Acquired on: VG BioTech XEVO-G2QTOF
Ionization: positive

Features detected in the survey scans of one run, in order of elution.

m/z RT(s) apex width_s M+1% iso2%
171.152 415 1.5e2 5 - -
149.930 416 3.1e2 1 - -
211.168 416 2.3e2 2 - -
393.242 416 1.4e2 2 - -
131.534 416 1.3e2 5 - -
147.931 416 2.3e2 5 - -
588.194 416 1.8e2 1 - -
199.169 416 1.7e2 1 - -
493.189 416 1.6e2 1 - -
527.182 416 2.2e2 3 - -
309.218 416 1.7e2 2 - -
153.125 416 1.5e2 2 - -
142.120 416 1.8e2 2 - -
130.046 416 1.8e2 2 - -
625.153 416 1.5e2 2 - -
543.225 417 1.8e2 3 - -
533.216 417 1.5e2 1 - -
175.149 417 1.3e2 4 - -
188.959 417 1.2e2 2 - -
190.955 417 2.6e2 2 - -
153.129 417 1.3e2 2 - -
112.519 417 2.3e2 2 - -
169.980 417 1.8e2 4 - -
527.186 418 2.1e2 2 - -
295.229 418 1.6e2 5 - -
267.193 418 1.6e2 4 - -
156.968 418 1.4e2 1 - -
158.153 418 3.5e2 5 - -
156.995 418 1.3e2 3 - -
441.288 418 1.3e2 3 - -
90.505 419 3.0e2 5 - -
675.248 419 2.2e2 3 - -
148.061 419 1.8e2 4 - -
183.138 419 1.6e2 3 - -
569.178 419 1.5e2 5 - -
589.191 419 1.4e2 4 - -
676.260 420 1.4e2 5 - -
128.948 420 1.8e2 2 - -
149.929 420 1.7e2 3 - -
223.989 420 1.6e2 6 - -
142.125 420 1.5e2 4 - -
225.150 420 1.5e2 3 - -
149.135 420 1.3e2 4 - -
185.149 420 1.3e2 4 - -
237.185 420 1.3e2 4 - -
111.521 421 2.9e2 5 - -
569.184 421 1.5e2 1 - -
102.015 421 1.3e2 1 - -
163.038 421 3.0e2 3 - -
153.126 421 1.6e2 3 - -
211.168 421 1.4e2 2 - -
139.986 421 2.2e2 2 - -
183.134 421 1.4e2 1 - -
186.976 421 1.4e2 5 - -
511.193 422 3.0e2 2 - -
169.977 422 2.8e2 1 - -
130.049 422 1.6e2 6 - -
604.223 422 2.2e2 2 - -
113.016 422 1.9e2 2 - -
295.228 422 1.8e2 2 - -
171.149 422 1.5e2 1 - -
102.010 422 1.4e2 2 - -
147.930 422 1.9e2 2 - -
149.931 422 1.7e2 3 - -
441.301 422 2.3e2 1 - -
324.220 422 2.3e2 2 - -
223.066 422 1.7e2 3 - -
139.989 422 1.7e2 1 - -
130.965 423 2.0e2 6 - -
265.151 423 1.4e2 2 - -
224.164 423 3.2e2 4 - -
183.138 423 2.3e2 2 - -
527.200 424 2.6e2 5 - -
188.957 424 1.3e2 1 - -
428.181 424 1.2e2 3 - -
251.144 424 1.5e2 3 - -
139.986 424 2.5e2 4 - -
143.036 424 1.8e2 2 - -
428.191 424 1.7e2 4 - -
625.154 424 1.2e2 1 - -
648.214 425 2.0e2 2 - -
130.048 425 1.4e2 5 - -
154.987 425 1.3e2 1 - -
171.989 425 1.2e2 1 - -
184.988 425 2.8e2 3 - -
186.980 425 1.3e2 2 - -
158.958 425 4.6e2 2 18 -
110.020 425 2.5e2 2 - -
311.219 425 1.6e2 1 - -
91.503 425 1.2e2 2 - -
102.034 425 1.2e2 1 - -
121.064 426 2.4e2 1 - -
142.123 426 2.0e2 2 - -
188.957 426 1.6e2 2 - -
112.519 426 1.6e2 6 - -
148.060 426 1.3e2 3 - -
90.507 426 2.8e2 4 - -
199.166 426 2.1e2 5 - -
113.013 426 1.3e2 5 - -
149.132 426 1.2e2 2 - -
149.932 426 1.7e2 3 - -
182.985 426 1.5e2 2 - -
113.018 426 1.2e2 6 - -
169.974 427 1.9e2 5 - -
527.187 427 1.5e2 1 - -
295.221 427 1.5e2 2 - -
190.960 427 2.0e2 2 - -
113.060 427 1.2e2 2 - -
183.138 427 1.2e2 1 - -
121.102 427 1.2e2 2 - -
587.200 428 3.3e2 6 - -
153.126 428 2.0e2 3 - -
171.993 428 1.2e2 2 - -
163.039 428 2.3e2 4 - -
541.200 428 3.0e2 3 - -
253.216 428 1.8e2 4 - -
224.169 429 3.6e2 3 - -
251.144 430 2.2e2 3 - -
153.130 430 2.0e2 4 - -
91.504 430 1.7e2 4 - -
511.197 430 1.7e2 3 - -
541.211 430 2.5e2 3 - -
167.143 430 1.8e2 4 - -
587.177 430 1.4e2 3 - -
625.148 431 2.2e2 4 - -
90.502 431 2.2e2 3 - -
110.018 431 1.8e2 2 - -
186.954 431 1.7e2 3 - -
102.015 431 1.5e2 4 - -
588.196 431 1.5e2 11 - -
186.979 431 1.4e2 5 - -
121.061 431 1.6e2 5 - -
527.199 431 1.3e2 3 - -
197.151 431 1.2e2 4 - -
142.121 431 2.6e2 1 - -
167.139 431 2.4e2 1 - -
143.039 431 1.9e2 6 - -
153.128 431 1.8e2 4 - -
149.928 431 1.5e2 4 - -
226.177 431 1.4e2 2 - -
111.520 431 2.4e2 2 - -
589.201 431 1.8e2 2 - -
511.193 432 2.3e2 1 - -
148.058 432 1.2e2 6 - -
186.984 432 2.2e2 2 - -
169.978 432 2.1e2 9 - -
141.981 432 1.4e2 1 - -
102.012 432 1.4e2 2 - -
224.161 432 3.4e2 5 - -
184.982 432 3.1e2 1 - -
131.533 432 1.7e2 1 - -
251.146 432 1.6e2 1 - -
625.162 432 1.2e2 3 - -
587.192 433 3.8e2 3 - -
190.954 433 1.7e2 4 - -
253.220 433 1.5e2 1 - -
163.037 433 2.3e2 2 - -
142.118 433 1.6e2 2 - -
185.149 433 1.2e2 1 - -
251.140 434 3.0e2 2 - -
156.990 434 2.4e2 1 - -
436.187 434 1.4e2 3 - -
251.206 434 1.2e2 2 - -
648.210 434 1.7e2 6 - -
184.986 434 4.4e2 12 - -
507.222 434 1.2e2 2 - -
190.959 435 2.0e2 2 - -
109.520 435 1.3e2 2 - -
167.146 435 1.9e2 1 - -
149.135 435 1.4e2 5 - -
467.239 435 1.4e2 3 - -
182.965 435 1.4e2 1 - -
188.958 435 1.3e2 5 - -
148.058 435 1.2e2 2 - -
110.018 436 2.5e2 4 - -
128.950 436 1.8e2 1 - -
186.958 436 1.2e2 2 - -
142.123 436 2.7e2 2 - -
295.231 436 1.7e2 2 - -
101.071 436 1.7e2 1 - -
199.169 436 1.5e2 2 - -
147.934 436 1.3e2 2 - -
113.017 437 2.0e2 1 - -
182.958 437 1.4e2 2 - -
224.162 437 3.1e2 3 - -
139.986 437 2.9e2 3 - -
153.126 437 2.0e2 5 - -
169.975 437 1.9e2 4 - -
251.134 437 1.8e2 2 - -
171.150 437 1.8e2 1 - -
293.213 437 1.6e2 1 - -
204.136 437 1.2e2 1 - -
224.166 437 4.0e2 12 - -
184.983 437 3.5e2 4 - -
167.146 437 1.7e2 2 - -
130.053 437 1.3e2 3 - -
156.989 437 2.2e2 3 - -
186.978 437 1.8e2 1 - -
204.140 438 1.8e2 1 - -
149.131 438 1.3e2 4 - -
130.007 438 3.2e2 14 - -
140.997 438 1.4e2 2 - -
130.967 438 2.2e2 6 - -
251.200 438 1.5e2 7 - -
587.195 438 2.1e2 4 - -
147.931 438 2.0e2 3 - -
527.198 438 1.5e2 2 - -
110.021 439 1.9e2 2 - -
143.037 439 2.2e2 5 - -
169.978 439 1.8e2 3 - -
228.269 439 1.3e2 4 - -
112.518 441 1.9e2 7 - -
149.928 441 1.9e2 3 - -
253.212 441 1.4e2 3 - -
293.216 441 1.2e2 2 - -
499.231 441 2.5e2 4 - -
691.375 441 1.2e2 3 - -
188.960 441 3.0e2 3 - -
230.246 441 3.9e2 5 - -
90.504 441 3.0e2 4 - -
176.094 441 1.8e2 1 - -
130.051 441 1.6e2 2 - -
223.987 441 1.6e2 4 - -
253.219 442 1.2e2 2 - -
90.507 442 2.4e2 3 - -
186.955 442 2.2e2 4 - -
171.150 442 2.0e2 1 - -
648.212 442 1.6e2 2 - -
634.306 442 1.7e2 4 - -
111.521 443 2.3e2 4 - -
121.062 443 1.4e2 2 - -
267.193 443 1.2e2 2 - -
91.502 443 1.9e2 4 - -
634.290 443 1.7e2 3 - -
130.006 443 4.4e2 1 - -
169.976 443 2.3e2 2 - -
691.365 443 1.6e2 2 - -
295.224 443 1.2e2 2 - -
213.181 443 1.2e2 1 - -
130.048 443 1.4e2 2 - -
251.140 444 3.0e2 2 - -
163.038 444 2.9e2 2 - -
253.215 444 2.4e2 2 - -
102.033 444 1.8e2 2 - -
648.198 444 1.3e2 2 - -
142.119 444 2.0e2 3 - -
156.988 444 1.2e2 4 - -
527.195 444 2.1e2 1 - -
153.125 445 2.0e2 4 - -
176.089 445 1.4e2 3 - -
128.953 445 1.4e2 3 - -
293.206 445 1.2e2 4 - -
465.226 445 2.7e2 2 - -
251.138 445 2.6e2 7 - -
110.019 446 3.0e2 3 - -
527.187 446 1.5e2 1 - -
90.507 446 3.6e2 4 - -
158.957 446 3.5e2 3 - -
182.959 447 1.2e2 4 - -
176.092 447 1.6e2 2 - -
587.201 447 1.3e2 5 - -
130.049 448 1.9e2 4 - -
91.503 448 1.5e2 5 - -
153.129 448 1.4e2 3 - -
224.165 448 3.4e2 11 - -
156.992 448 1.3e2 6 - -
143.037 449 2.6e2 3 - -
190.954 449 1.4e2 4 - -
182.965 450 1.2e2 3 - -
141.984 450 1.2e2 5 - -
387.179 451 2.1e2 4 - -
281.241 451 1.6e2 3 - -
199.984 451 1.4e2 3 - -
507.223 451 1.4e2 7 - -
102.011 451 1.3e2 5 - -
128.949 451 2.0e2 4 - -
165.127 451 2.8e2 1 - -
184.984 452 4.3e2 8 - -
139.988 452 3.2e2 2 - -
186.980 452 1.6e2 3 - -
316.284 453 3.7e2 4 - -
113.016 453 1.9e2 15 - -
269.211 453 1.4e2 6 - -
223.987 453 1.4e2 2 - -
112.518 453 1.7e2 5 - -
188.958 453 1.8e2 5 - -
169.975 453 1.8e2 5 - -
527.190 453 1.2e2 1 - -
190.960 454 1.9e2 4 - -
90.506 454 3.5e2 1 - -
165.124 454 1.6e2 2 - -
251.203 454 1.2e2 3 - -
279.230 454 1.2e2 2 - -
188.955 454 1.9e2 2 - -
131.531 454 1.6e2 2 - -
153.127 455 2.3e2 3 - -
281.251 455 1.4e2 1 - -
251.141 455 2.3e2 2 - -
143.037 455 1.7e2 2 - -
421.701 455 2.5e2 2 67 -
185.149 455 1.2e2 2 - -
121.066 456 1.6e2 2 - -
142.122 456 2.2e2 2 - -
169.977 456 1.5e2 3 - -
421.199 456 3.7e2 2 - -
197.152 456 1.9e2 2 - -
186.954 456 1.9e2 2 - -
158.002 456 4.7e2 6 - -
251.136 456 2.7e2 1 - -
242.281 457 1.4e2 3 - -
171.144 457 1.2e2 3 - -
149.930 457 2.1e2 1 - -
91.504 457 1.5e2 4 - -
295.226 457 1.5e2 2 - -
195.992 457 1.3e2 6 - -
250.130 457 1.3e2 3 - -
163.041 457 1.3e2 2 - -
182.959 457 1.5e2 1 - -
90.507 458 1.6e2 1 - -
147.928 458 1.5e2 1 - -
223.992 458 1.2e2 3 - -
209.151 458 1.2e2 4 - -
112.518 458 2.1e2 3 - -
153.125 458 1.9e2 4 - -
113.014 459 3.3e2 3 - -
128.949 459 1.8e2 4 - -
251.137 459 2.5e2 4 - -
131.533 459 1.4e2 5 - -
130.007 461 2.4e2 8 - -
147.931 461 1.6e2 8 - -
169.974 461 2.2e2 4 - -
190.955 462 1.4e2 10 - -
345.600 462 3.3e2 6 - -
556.265 462 2.6e2 6 - -
556.250 463 4.0e2 5 48 -
608.144 463 3.4e2 5 - -
580.688 463 2.7e2 5 43 -
308.614 463 2.4e2 5 30 -
795.255 463 2.1e2 4 - -
594.194 463 1.6e2 5 - -
346.598 463 1.4e2 5 - -
514.198 464 4.2e2 6 - -
475.179 464 4.0e2 5 - -
580.186 464 2.0e2 5 59 -
148.060 464 2.0e2 4 - -
533.175 464 1.8e2 7 - -
594.117 464 1.6e2 5 - -
305.573 465 4.0e2 5 - -
1039.406 465 2.5e2 6 - -
281.245 465 1.4e2 5 - -
581.251 465 1.4e2 5 - -
269.208 466 2.7e2 9 - -
323.590 466 1.4e2 5 - -
160.098 466 1.3e2 8 - -
182.961 466 1.2e2 11 - -
91.504 466 1.2e2 4 - -
251.193 467 1.5e2 6 - -
269.216 467 1.3e2 4 - -
141.982 467 1.7e2 7 - -
158.958 469 1.9e2 5 - -
182.985 469 1.6e2 1 - -
91.502 469 1.6e2 3 - -
114.015 469 1.2e2 2 - -
130.009 470 1.9e2 7 - -
128.105 470 1.2e2 7 - -
512.183 470 2.1e2 2 - -
130.965 470 1.8e2 3 - -
295.223 470 1.7e2 3 - -
140.994 470 1.4e2 3 - -
128.950 471 1.7e2 6 - -
188.963 471 1.6e2 4 - -
130.007 471 2.8e2 10 - -
90.504 471 3.5e2 6 - -
153.124 471 2.0e2 7 - -
223.987 471 1.9e2 7 - -
213.182 471 1.3e2 2 - -
113.016 472 2.7e2 4 - -
251.136 472 2.0e2 3 - -
143.038 472 1.6e2 4 - -
199.167 472 1.3e2 7 - -
181.157 472 1.7e2 2 - -
190.958 472 2.1e2 2 - -
186.955 472 1.5e2 2 - -
139.986 473 2.6e2 7 - -
318.304 473 2.5e2 4 - -
176.088 473 1.2e2 2 - -
284.908 473 1.3e2 2 - -
224.157 473 2.1e2 2 - -
269.211 473 1.7e2 1 - -
130.011 474 2.6e2 2 - -
318.295 474 2.4e2 3 - -
199.169 474 1.9e2 1 - -
190.962 474 1.2e2 2 - -
140.991 474 1.2e2 3 - -
184.985 474 3.9e2 19 - -
128.950 475 1.4e2 2 - -
112.519 475 2.1e2 3 - -
190.956 475 1.7e2 2 - -
156.988 475 1.6e2 6 - -
184.980 475 1.9e2 1 - -
